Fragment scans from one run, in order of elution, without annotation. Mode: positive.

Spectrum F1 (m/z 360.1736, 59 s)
mz_values = np.array([105.032, 106.038, 122.037, 163.075, 164.079, 165.076, 229.032, 276.107, 281.181, 297.273])
intensity_values = np.array([32, 8, 4, 100, 20, 5, 4, 4, 4, 5])

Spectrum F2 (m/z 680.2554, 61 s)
mz_values = np.array([262.960, 337.104, 338.106, 339.111, 365.136, 366.138, 367.141, 500.153, 594.537, 638.037])
intensity_values = np.array([4, 41, 11, 5, 100, 29, 13, 4, 4, 4])

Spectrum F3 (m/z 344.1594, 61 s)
mz_values = np.array([105.032, 148.056, 163.075, 164.077, 183.102, 185.081, 203.113, 283.027, 291.115, 292.116])
intensity_values = np.array([45, 3, 100, 13, 3, 7, 4, 6, 3, 4])

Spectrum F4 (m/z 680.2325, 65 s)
mz_values = np.array([110.060, 250.946, 273.086, 337.103, 338.107, 365.135, 366.140, 367.140, 518.119, 608.846])
intensity_values = np.array([4, 4, 4, 58, 14, 100, 16, 14, 4, 4])

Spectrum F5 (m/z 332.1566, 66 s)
mz_values = np.array([105.034, 106.036, 109.103, 123.041, 125.062, 144.082, 149.059, 150.063, 193.091, 275.087])
intensity_values = np.array([44, 14, 7, 9, 8, 7, 100, 16, 8, 7])

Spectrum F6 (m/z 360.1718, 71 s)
mz_values = np.array([105.033, 106.033, 125.009, 163.075, 164.075, 181.046, 188.073, 196.919, 205.096, 245.070])
intensity_values = np.array([47, 5, 6, 100, 11, 6, 5, 6, 5, 6])

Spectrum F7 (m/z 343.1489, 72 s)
mz_values = np.array([91.058, 105.032, 117.001, 151.154, 163.075, 164.074, 165.074, 176.995, 183.097, 225.036])
intensity_values = np.array([5, 48, 5, 4, 100, 10, 8, 5, 9, 5])

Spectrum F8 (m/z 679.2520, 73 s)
mz_values = np.array([209.119, 337.104, 338.108, 365.084, 365.133, 366.138, 414.978, 528.630, 577.457, 592.624])
intensity_values = np.array([4, 40, 11, 4, 100, 29, 4, 4, 4, 4])

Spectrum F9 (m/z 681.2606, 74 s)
mz_values = np.array([215.019, 292.344, 318.036, 337.104, 338.103, 365.135, 366.138, 367.142, 477.104, 651.547])
intensity_values = np.array([4, 5, 4, 40, 18, 100, 16, 9, 4, 5])

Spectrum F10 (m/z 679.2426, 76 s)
mz_values = np.array([149.062, 192.070, 199.048, 288.033, 337.103, 338.105, 365.135, 366.137, 367.139, 617.174])
intensity_values = np.array([5, 6, 5, 6, 65, 18, 100, 20, 12, 5])

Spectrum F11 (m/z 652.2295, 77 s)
mz_values = np.array([109.066, 283.174, 337.103, 338.105, 340.127, 365.133, 398.905, 540.202, 563.124, 569.141])
intensity_values = np.array([5, 5, 100, 24, 5, 13, 5, 5, 6, 5])

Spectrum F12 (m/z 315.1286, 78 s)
mz_values = np.array([99.048, 105.033, 149.059, 150.062, 157.080, 165.001, 183.098, 204.976, 209.081, 261.257])
intensity_values = np.array([5, 33, 100, 18, 5, 5, 4, 5, 4, 5])

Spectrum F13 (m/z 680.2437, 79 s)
mz_values = np.array([188.068, 243.100, 337.104, 338.104, 340.116, 365.135, 366.139, 367.137, 486.083, 501.701])
intensity_values = np.array([6, 5, 55, 13, 5, 100, 29, 8, 5, 5])

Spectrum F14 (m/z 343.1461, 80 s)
mz_values = np.array([105.033, 106.037, 163.075, 164.078, 181.082, 183.100, 184.104, 302.016, 303.101, 325.106])
intensity_values = np.array([39, 7, 100, 21, 5, 9, 5, 4, 3, 3])

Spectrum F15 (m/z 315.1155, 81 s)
mz_values = np.array([105.033, 137.031, 143.832, 149.060, 150.061, 174.991, 227.096, 232.057, 268.926, 283.084])
intensity_values = np.array([39, 6, 7, 100, 15, 7, 6, 6, 6, 6])

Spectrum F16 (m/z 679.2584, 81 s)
mz_values = np.array([337.104, 338.105, 338.167, 339.116, 365.135, 366.140, 367.144, 445.070, 449.160, 584.122])
intensity_values = np.array([46, 13, 3, 4, 100, 22, 5, 2, 2, 2])

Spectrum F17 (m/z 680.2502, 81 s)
mz_values = np.array([175.148, 284.042, 331.290, 337.103, 338.107, 339.104, 364.996, 365.134, 366.138, 479.078])
intensity_values = np.array([3, 4, 4, 52, 8, 3, 3, 100, 28, 3])

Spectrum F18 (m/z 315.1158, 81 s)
mz_values = np.array([105.033, 106.039, 149.059, 150.062, 151.062, 182.062, 183.097, 228.004, 272.101, 313.205])
intensity_values = np.array([26, 6, 100, 13, 8, 7, 10, 7, 6, 6])

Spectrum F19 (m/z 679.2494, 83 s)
mz_values = np.array([132.063, 163.077, 337.104, 338.104, 339.112, 365.134, 366.137, 367.139, 367.252, 371.091])
intensity_values = np.array([4, 4, 47, 9, 4, 100, 23, 9, 4, 4])

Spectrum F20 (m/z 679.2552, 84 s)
mz_values = np.array([214.926, 281.971, 337.102, 338.108, 339.109, 365.135, 366.136, 367.141, 454.964, 659.232])
intensity_values = np.array([4, 4, 57, 14, 4, 100, 13, 9, 4, 4])

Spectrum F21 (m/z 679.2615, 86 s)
mz_values = np.array([163.077, 251.082, 292.905, 337.103, 338.108, 365.134, 366.138, 367.144, 500.082, 548.962])
intensity_values = np.array([5, 5, 4, 50, 25, 100, 32, 4, 4, 4])

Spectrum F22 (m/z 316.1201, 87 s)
mz_values = np.array([78.962, 105.032, 106.035, 149.059, 150.061, 171.097, 201.021, 207.022, 221.025, 225.072])
intensity_values = np.array([5, 29, 5, 100, 20, 5, 5, 4, 5, 4])

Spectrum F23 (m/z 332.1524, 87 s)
mz_values = np.array([105.032, 131.833, 137.058, 149.059, 150.061, 171.099, 186.067, 255.073, 315.122, 316.128])
intensity_values = np.array([17, 6, 7, 100, 25, 29, 7, 6, 12, 11])

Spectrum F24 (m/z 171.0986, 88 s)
mz_values = np.array([125.061, 126.028, 137.058, 141.054, 142.060, 147.020, 155.105, 161.072, 169.049, 171.099])
intensity_values = np.array([19, 18, 12, 26, 14, 11, 21, 12, 18, 100])

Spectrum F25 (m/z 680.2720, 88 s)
mz_values = np.array([318.008, 324.959, 337.103, 338.108, 339.104, 365.135, 366.136, 367.138, 450.991, 601.529])
intensity_values = np.array([4, 5, 54, 15, 9, 100, 27, 11, 4, 4])

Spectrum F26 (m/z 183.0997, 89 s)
mz_values = np.array([97.968, 109.065, 113.965, 139.076, 141.958, 155.105, 159.970, 165.085, 181.083, 183.097])
intensity_values = np.array([12, 13, 8, 9, 12, 11, 9, 15, 11, 100])

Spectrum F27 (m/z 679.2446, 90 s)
mz_values = np.array([133.098, 258.022, 337.104, 338.105, 339.114, 365.135, 366.139, 367.141, 470.142, 542.520])
intensity_values = np.array([3, 2, 58, 11, 2, 100, 26, 2, 2, 2])

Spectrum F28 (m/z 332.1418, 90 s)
mz_values = np.array([95.047, 105.032, 111.097, 141.164, 149.016, 149.058, 150.062, 167.056, 171.099, 190.064])
intensity_values = np.array([7, 33, 7, 7, 6, 100, 18, 6, 6, 7])

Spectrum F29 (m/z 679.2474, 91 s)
mz_values = np.array([198.869, 311.006, 337.104, 338.106, 349.006, 365.135, 366.139, 389.895, 445.108, 612.998])
intensity_values = np.array([4, 5, 60, 14, 4, 100, 18, 4, 4, 4])

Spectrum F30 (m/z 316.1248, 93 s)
mz_values = np.array([105.034, 106.037, 107.049, 146.972, 149.059, 150.062, 151.040, 157.964, 181.807, 267.168])
intensity_values = np.array([49, 5, 5, 4, 100, 19, 5, 5, 5, 6])

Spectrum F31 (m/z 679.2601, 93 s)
mz_values = np.array([105.036, 164.077, 183.096, 265.144, 337.104, 338.109, 339.114, 365.134, 366.139, 367.130])
intensity_values = np.array([3, 3, 3, 3, 70, 12, 6, 100, 14, 4])

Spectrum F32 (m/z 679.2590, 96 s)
mz_values = np.array([105.032, 183.107, 222.099, 335.208, 337.103, 338.109, 339.109, 365.134, 366.137, 594.562])
intensity_values = np.array([5, 4, 4, 4, 47, 20, 6, 100, 30, 4])

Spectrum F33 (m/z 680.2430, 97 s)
mz_values = np.array([266.983, 337.103, 338.105, 339.115, 365.134, 366.138, 428.126, 506.428, 522.545, 604.111])
intensity_values = np.array([5, 55, 8, 5, 100, 40, 5, 6, 5, 4])

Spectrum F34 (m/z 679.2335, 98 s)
mz_values = np.array([110.976, 282.994, 317.136, 337.103, 338.107, 339.101, 365.135, 366.139, 367.129, 438.076])
intensity_values = np.array([5, 5, 5, 66, 22, 5, 100, 30, 6, 4])

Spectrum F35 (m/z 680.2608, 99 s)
mz_values = np.array([97.971, 105.036, 237.973, 274.932, 337.103, 338.106, 365.136, 366.139, 588.628, 641.467])
intensity_values = np.array([6, 4, 4, 4, 62, 17, 100, 33, 4, 6])

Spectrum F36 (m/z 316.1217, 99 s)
mz_values = np.array([105.033, 149.058, 150.063, 167.069, 170.058, 171.096, 257.023, 258.012, 258.102, 314.307])
intensity_values = np.array([34, 100, 24, 4, 4, 7, 4, 4, 6, 4])

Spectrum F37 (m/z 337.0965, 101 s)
mz_values = np.array([155.133, 164.032, 181.084, 223.114, 261.061, 276.077, 283.071, 293.092, 294.210, 317.909])
intensity_values = np.array([75, 75, 79, 89, 79, 79, 100, 79, 96, 79])

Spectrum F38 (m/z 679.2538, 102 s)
mz_values = np.array([337.105, 338.105, 339.106, 340.413, 363.945, 364.957, 365.135, 366.138, 526.506, 538.466])
intensity_values = np.array([64, 21, 7, 4, 4, 4, 100, 24, 4, 4])

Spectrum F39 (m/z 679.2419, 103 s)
mz_values = np.array([337.103, 338.108, 339.135, 365.135, 366.137, 367.140, 371.083, 592.053, 592.101, 604.541])
intensity_values = np.array([39, 15, 6, 100, 20, 10, 5, 4, 4, 5])

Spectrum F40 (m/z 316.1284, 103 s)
mz_values = np.array([105.033, 106.038, 133.087, 149.059, 150.062, 171.102, 177.051, 194.045, 267.067, 273.138])
intensity_values = np.array([19, 5, 5, 100, 16, 9, 5, 5, 5, 8])

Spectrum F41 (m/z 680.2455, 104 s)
mz_values = np.array([301.063, 337.103, 338.110, 339.115, 365.134, 366.141, 367.137, 431.105, 432.518, 449.535])
intensity_values = np.array([5, 68, 7, 5, 100, 27, 5, 4, 5, 4])

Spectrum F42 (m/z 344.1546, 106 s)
mz_values = np.array([105.033, 106.036, 157.963, 161.096, 163.074, 164.078, 180.101, 185.077, 305.157, 311.110])
intensity_values = np.array([57, 8, 6, 6, 100, 18, 6, 9, 7, 6])

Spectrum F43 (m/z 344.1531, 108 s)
mz_values = np.array([105.033, 106.035, 163.074, 164.077, 172.097, 181.049, 185.080, 203.069, 211.174, 249.076])
intensity_values = np.array([100, 5, 95, 26, 6, 6, 9, 6, 6, 6])

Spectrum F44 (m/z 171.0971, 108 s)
mz_values = np.array([95.049, 109.029, 125.056, 126.028, 131.977, 132.002, 137.048, 141.054, 169.048, 171.099])
intensity_values = np.array([7, 8, 6, 6, 5, 5, 5, 14, 22, 100])

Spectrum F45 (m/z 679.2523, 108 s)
mz_values = np.array([163.071, 239.053, 291.088, 321.970, 337.102, 338.107, 339.122, 365.134, 366.135, 367.137])
intensity_values = np.array([5, 5, 5, 5, 58, 10, 5, 100, 27, 8])

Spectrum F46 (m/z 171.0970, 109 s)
mz_values = np.array([95.082, 111.007, 127.038, 130.165, 139.060, 141.057, 148.010, 148.975, 169.047, 171.098])
intensity_values = np.array([7, 11, 7, 9, 9, 31, 7, 7, 17, 100])

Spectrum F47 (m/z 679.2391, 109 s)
mz_values = np.array([241.989, 287.116, 337.104, 338.103, 339.112, 360.105, 365.134, 366.136, 367.139, 627.276])
intensity_values = np.array([3, 4, 58, 21, 4, 3, 100, 31, 6, 4])

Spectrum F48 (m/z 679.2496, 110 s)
mz_values = np.array([105.038, 295.196, 307.140, 337.104, 338.106, 339.102, 365.134, 365.193, 366.139, 367.129])
intensity_values = np.array([4, 4, 5, 46, 18, 8, 100, 5, 32, 4])

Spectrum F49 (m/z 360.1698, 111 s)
mz_values = np.array([91.052, 105.033, 140.049, 149.062, 163.074, 164.077, 215.045, 225.102, 271.026, 346.208])
intensity_values = np.array([4, 32, 5, 6, 100, 11, 5, 5, 4, 4])

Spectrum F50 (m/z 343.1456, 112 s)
mz_values = np.array([105.033, 106.037, 163.023, 163.075, 164.080, 175.122, 182.064, 281.174, 329.040, 341.262])
intensity_values = np.array([46, 15, 5, 100, 10, 4, 4, 5, 4, 4])

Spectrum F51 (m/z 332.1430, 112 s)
mz_values = np.array([105.033, 137.059, 149.058, 150.062, 168.066, 182.021, 213.067, 249.007, 251.123, 253.083])
intensity_values = np.array([28, 10, 100, 17, 7, 7, 9, 7, 7, 7])

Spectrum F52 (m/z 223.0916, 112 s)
mz_values = np.array([151.076, 151.110, 159.974, 163.071, 168.088, 206.077, 207.014, 221.079, 221.116, 223.094])
intensity_values = np.array([7, 8, 12, 11, 7, 7, 7, 20, 10, 100])

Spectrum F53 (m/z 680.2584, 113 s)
mz_values = np.array([105.032, 196.975, 309.084, 337.104, 338.110, 365.134, 366.136, 367.142, 376.087, 383.129])
intensity_values = np.array([3, 3, 3, 47, 14, 100, 29, 4, 3, 4])

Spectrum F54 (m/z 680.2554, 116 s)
mz_values = np.array([313.201, 337.104, 338.107, 365.136, 366.138, 367.142, 410.080, 459.372, 583.143, 678.343])
intensity_values = np.array([2, 63, 10, 100, 38, 6, 3, 3, 2, 2])

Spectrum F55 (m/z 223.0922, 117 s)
mz_values = np.array([105.034, 123.079, 139.964, 141.957, 148.061, 180.090, 206.082, 207.097, 221.076, 223.092])
intensity_values = np.array([16, 11, 10, 9, 14, 13, 10, 10, 33, 100])

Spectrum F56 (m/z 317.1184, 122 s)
mz_values = np.array([87.047, 105.034, 124.048, 149.059, 150.062, 171.099, 194.060, 209.079, 251.098, 281.100])
intensity_values = np.array([7, 27, 7, 100, 22, 49, 13, 11, 7, 12])

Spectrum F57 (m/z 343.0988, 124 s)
mz_values = np.array([105.032, 106.034, 108.022, 147.040, 163.075, 164.077, 165.053, 171.101, 176.998, 246.148])
intensity_values = np.array([47, 8, 5, 5, 100, 18, 6, 8, 6, 5])

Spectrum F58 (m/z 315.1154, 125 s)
mz_values = np.array([103.057, 105.033, 145.027, 149.060, 150.062, 179.030, 185.076, 197.078, 209.085, 263.089])
intensity_values = np.array([5, 17, 8, 100, 11, 6, 8, 12, 10, 7])

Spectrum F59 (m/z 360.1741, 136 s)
mz_values = np.array([105.033, 106.035, 163.075, 164.077, 167.074, 193.077, 221.081, 249.104, 312.224, 341.136])
intensity_values = np.array([43, 8, 100, 16, 5, 5, 6, 5, 5, 5])

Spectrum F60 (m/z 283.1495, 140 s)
mz_values = np.array([107.084, 110.976, 135.076, 165.124, 187.162, 205.082, 225.111, 265.141, 281.135, 283.150])
intensity_values = np.array([8, 8, 9, 8, 8, 8, 14, 21, 40, 100])

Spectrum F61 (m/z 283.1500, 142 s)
mz_values = np.array([141.059, 147.119, 167.105, 197.070, 201.128, 231.101, 251.083, 265.140, 281.134, 283.153])
intensity_values = np.array([6, 9, 6, 6, 9, 6, 9, 8, 23, 100])

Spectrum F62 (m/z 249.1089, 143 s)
mz_values = np.array([145.064, 159.080, 184.058, 187.073, 187.096, 189.092, 199.113, 204.071, 206.111, 249.111])
intensity_values = np.array([12, 17, 10, 16, 14, 11, 13, 13, 11, 100])

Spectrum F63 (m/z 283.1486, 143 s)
mz_values = np.array([99.127, 147.069, 188.074, 192.065, 227.078, 263.102, 265.140, 281.101, 281.133, 283.151])
intensity_values = np.array([8, 8, 7, 7, 13, 9, 18, 8, 30, 100])

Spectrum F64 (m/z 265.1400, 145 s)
mz_values = np.array([115.056, 129.068, 159.080, 161.100, 193.088, 219.101, 247.124, 249.112, 250.115, 265.142])
intensity_values = np.array([27, 17, 14, 18, 15, 17, 16, 100, 20, 41])

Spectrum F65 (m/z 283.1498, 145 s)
mz_values = np.array([125.093, 191.107, 204.069, 229.053, 251.083, 263.096, 265.140, 266.147, 281.135, 283.150])
intensity_values = np.array([13, 12, 8, 9, 14, 10, 34, 12, 48, 100])

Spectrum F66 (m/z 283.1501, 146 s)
mz_values = np.array([107.085, 123.043, 223.138, 227.081, 243.026, 263.097, 265.139, 281.098, 281.134, 283.150])
intensity_values = np.array([7, 7, 7, 7, 7, 8, 18, 10, 24, 100])

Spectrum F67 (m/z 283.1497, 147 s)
mz_values = np.array([107.086, 123.118, 125.098, 197.104, 221.111, 247.138, 251.090, 265.143, 281.135, 283.151])
intensity_values = np.array([6, 8, 6, 6, 9, 7, 9, 8, 20, 100])

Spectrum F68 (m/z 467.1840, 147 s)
mz_values = np.array([177.127, 311.073, 331.211, 377.094, 377.140, 380.142, 387.140, 390.142, 415.144, 467.190])
intensity_values = np.array([5, 6, 7, 5, 7, 5, 5, 6, 10, 100])

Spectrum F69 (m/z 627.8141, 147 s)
mz_values = np.array([283.151, 285.152, 337.107, 352.164, 365.135, 365.195, 367.136, 412.206, 596.313, 627.818])
intensity_values = np.array([62, 15, 14, 12, 20, 14, 14, 14, 13, 100])

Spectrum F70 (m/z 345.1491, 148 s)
mz_values = np.array([105.033, 138.028, 163.075, 164.076, 165.080, 181.049, 182.052, 325.097, 343.102, 345.152])
intensity_values = np.array([42, 5, 100, 15, 7, 7, 10, 17, 6, 27])

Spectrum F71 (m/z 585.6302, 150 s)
mz_values = np.array([181.049, 253.094, 267.118, 267.162, 297.158, 325.165, 337.101, 341.157, 343.094, 585.634])
intensity_values = np.array([25, 16, 13, 17, 15, 15, 23, 13, 22, 100])

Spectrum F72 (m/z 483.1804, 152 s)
mz_values = np.array([122.042, 137.063, 239.126, 275.080, 283.146, 315.119, 333.087, 480.182, 481.260, 483.183])
intensity_values = np.array([8, 10, 10, 8, 11, 8, 9, 14, 14, 100])

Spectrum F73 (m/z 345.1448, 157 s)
mz_values = np.array([105.033, 115.055, 163.075, 164.079, 181.048, 205.067, 233.102, 291.110, 309.110, 325.094])
intensity_values = np.array([46, 3, 100, 18, 18, 5, 5, 6, 4, 7])

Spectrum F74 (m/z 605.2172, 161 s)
mz_values = np.array([250.114, 262.108, 277.099, 289.134, 291.122, 307.158, 337.101, 365.132, 369.229, 605.218])
intensity_values = np.array([13, 10, 9, 14, 16, 11, 11, 28, 9, 100])

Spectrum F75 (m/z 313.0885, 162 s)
mz_values = np.array([103.057, 105.033, 120.080, 149.059, 151.039, 152.044, 189.096, 279.135, 311.139, 311.181])
intensity_values = np.array([7, 22, 23, 100, 14, 10, 7, 14, 9, 7])

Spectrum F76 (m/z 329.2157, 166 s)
mz_values = np.array([105.033, 149.059, 189.066, 211.075, 237.089, 249.123, 253.082, 281.111, 311.127, 329.219])
intensity_values = np.array([27, 100, 24, 28, 35, 21, 17, 18, 21, 25])

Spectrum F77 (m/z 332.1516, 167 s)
mz_values = np.array([105.033, 137.058, 149.059, 150.062, 189.095, 226.086, 237.088, 255.101, 294.117, 313.147])
intensity_values = np.array([16, 9, 100, 10, 7, 9, 14, 8, 7, 7])

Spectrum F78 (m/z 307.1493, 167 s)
mz_values = np.array([181.048, 231.140, 252.048, 265.072, 271.180, 287.143, 289.140, 301.070, 305.129, 307.152])
intensity_values = np.array([15, 17, 12, 15, 14, 11, 33, 11, 26, 100])

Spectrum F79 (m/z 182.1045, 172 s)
mz_values = np.array([95.086, 107.071, 137.096, 141.958, 145.016, 163.132, 164.134, 165.136, 180.072, 182.106])
intensity_values = np.array([2, 9, 2, 2, 2, 100, 5, 2, 2, 10])

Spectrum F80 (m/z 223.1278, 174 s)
mz_values = np.array([101.062, 121.027, 161.100, 163.131, 164.135, 207.136, 212.093, 214.121, 221.118, 223.129])
intensity_values = np.array([10, 10, 10, 100, 19, 27, 11, 19, 11, 76])

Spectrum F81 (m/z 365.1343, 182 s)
mz_values = np.array([95.049, 158.053, 211.094, 220.086, 233.082, 243.096, 257.122, 300.132, 363.180, 365.136])
intensity_values = np.array([2, 2, 3, 2, 2, 3, 2, 2, 4, 100])

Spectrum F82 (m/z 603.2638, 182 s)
mz_values = np.array([189.042, 209.048, 227.058, 228.061, 245.069, 263.080, 365.131, 415.163, 416.167, 417.162])
intensity_values = np.array([4, 21, 45, 5, 46, 19, 6, 100, 22, 8])

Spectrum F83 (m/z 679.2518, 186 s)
mz_values = np.array([181.047, 337.104, 343.109, 350.110, 365.136, 366.137, 367.139, 367.211, 395.196, 523.905])
intensity_values = np.array([10, 49, 6, 6, 100, 17, 7, 10, 7, 6])

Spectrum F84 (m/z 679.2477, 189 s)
mz_values = np.array([149.056, 335.189, 337.103, 337.159, 338.107, 349.166, 353.191, 353.224, 365.135, 366.139])
intensity_values = np.array([8, 12, 71, 8, 18, 8, 6, 8, 100, 26])

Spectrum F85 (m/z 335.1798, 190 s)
mz_values = np.array([102.092, 103.055, 123.080, 149.058, 151.064, 157.080, 177.077, 229.120, 230.044, 335.181])
intensity_values = np.array([9, 8, 9, 14, 11, 8, 9, 8, 9, 100])

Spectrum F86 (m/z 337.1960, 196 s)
mz_values = np.array([188.139, 193.085, 201.095, 225.105, 234.112, 242.100, 259.077, 335.150, 335.184, 337.198])
intensity_values = np.array([9, 11, 9, 10, 10, 9, 10, 14, 21, 100])

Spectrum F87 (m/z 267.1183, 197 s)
mz_values = np.array([99.048, 147.119, 173.094, 203.139, 215.139, 231.138, 250.137, 252.153, 265.141, 267.120])
intensity_values = np.array([6, 9, 8, 6, 8, 9, 8, 7, 12, 100])

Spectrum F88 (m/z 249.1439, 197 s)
mz_values = np.array([122.072, 161.132, 169.121, 176.094, 190.105, 190.989, 228.139, 241.124, 247.128, 249.143])
intensity_values = np.array([17, 19, 17, 18, 19, 19, 17, 21, 21, 100])

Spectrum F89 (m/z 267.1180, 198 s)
mz_values = np.array([153.084, 187.077, 207.097, 229.075, 233.152, 245.045, 249.153, 265.105, 265.139, 267.120])
intensity_values = np.array([7, 7, 10, 9, 10, 10, 7, 9, 62, 100])

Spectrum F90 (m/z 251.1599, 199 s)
mz_values = np.array([101.021, 107.094, 141.067, 147.116, 171.086, 175.083, 201.056, 249.120, 249.146, 251.162])
intensity_values = np.array([3, 4, 3, 5, 3, 3, 3, 3, 6, 100])

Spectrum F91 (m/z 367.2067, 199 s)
mz_values = np.array([251.126, 252.131, 291.154, 293.137, 307.151, 309.163, 349.202, 365.136, 365.192, 367.208])
intensity_values = np.array([15, 5, 4, 5, 4, 8, 5, 100, 11, 42])

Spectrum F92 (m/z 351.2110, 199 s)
mz_values = np.array([113.097, 121.101, 203.110, 209.078, 227.123, 235.092, 333.201, 349.159, 349.193, 351.212])
intensity_values = np.array([4, 4, 5, 4, 4, 12, 6, 9, 11, 100])

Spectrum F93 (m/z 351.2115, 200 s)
mz_values = np.array([99.048, 105.073, 151.097, 186.089, 235.091, 293.136, 333.206, 349.162, 349.196, 351.214])
intensity_values = np.array([2, 1, 2, 1, 2, 2, 4, 5, 8, 100])

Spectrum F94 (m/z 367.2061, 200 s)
mz_values = np.array([243.100, 251.122, 252.129, 293.137, 307.162, 308.158, 309.166, 365.136, 365.192, 367.207])
intensity_values = np.array([5, 29, 4, 4, 3, 5, 12, 100, 7, 51])

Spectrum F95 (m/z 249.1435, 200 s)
mz_values = np.array([128.058, 143.101, 145.100, 175.110, 193.118, 205.129, 205.161, 224.050, 247.092, 249.146])
intensity_values = np.array([10, 11, 12, 15, 10, 10, 10, 10, 13, 100])

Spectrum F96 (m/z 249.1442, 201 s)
mz_values = np.array([97.988, 115.042, 134.058, 173.990, 175.114, 212.050, 219.081, 234.093, 247.126, 249.146])
intensity_values = np.array([10, 10, 9, 10, 8, 12, 8, 8, 10, 100])

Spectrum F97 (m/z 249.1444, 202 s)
mz_values = np.array([108.999, 116.057, 120.084, 137.093, 161.059, 169.086, 176.082, 207.039, 215.069, 249.144])
intensity_values = np.array([6, 11, 7, 10, 7, 7, 10, 7, 9, 100])

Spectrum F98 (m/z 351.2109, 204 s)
mz_values = np.array([164.081, 209.068, 214.069, 235.090, 289.134, 293.134, 307.140, 349.161, 349.200, 351.213])
intensity_values = np.array([5, 5, 6, 10, 6, 5, 9, 11, 6, 100])

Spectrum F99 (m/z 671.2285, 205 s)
mz_values = np.array([140.046, 149.063, 163.074, 181.049, 182.052, 313.087, 331.159, 332.157, 343.104, 343.154])
intensity_values = np.array([16, 8, 15, 100, 9, 7, 12, 7, 33, 8])

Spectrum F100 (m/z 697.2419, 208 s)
mz_values = np.array([135.115, 181.050, 335.698, 351.208, 365.133, 380.212, 381.159, 691.260, 695.226, 697.242])
intensity_values = np.array([17, 32, 13, 15, 13, 17, 14, 15, 17, 100])

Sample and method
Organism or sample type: Homo sapiens
Acquired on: maXis
Study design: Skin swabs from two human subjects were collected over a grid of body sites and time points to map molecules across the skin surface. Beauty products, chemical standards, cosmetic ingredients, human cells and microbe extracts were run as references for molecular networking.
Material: skin swab
Study: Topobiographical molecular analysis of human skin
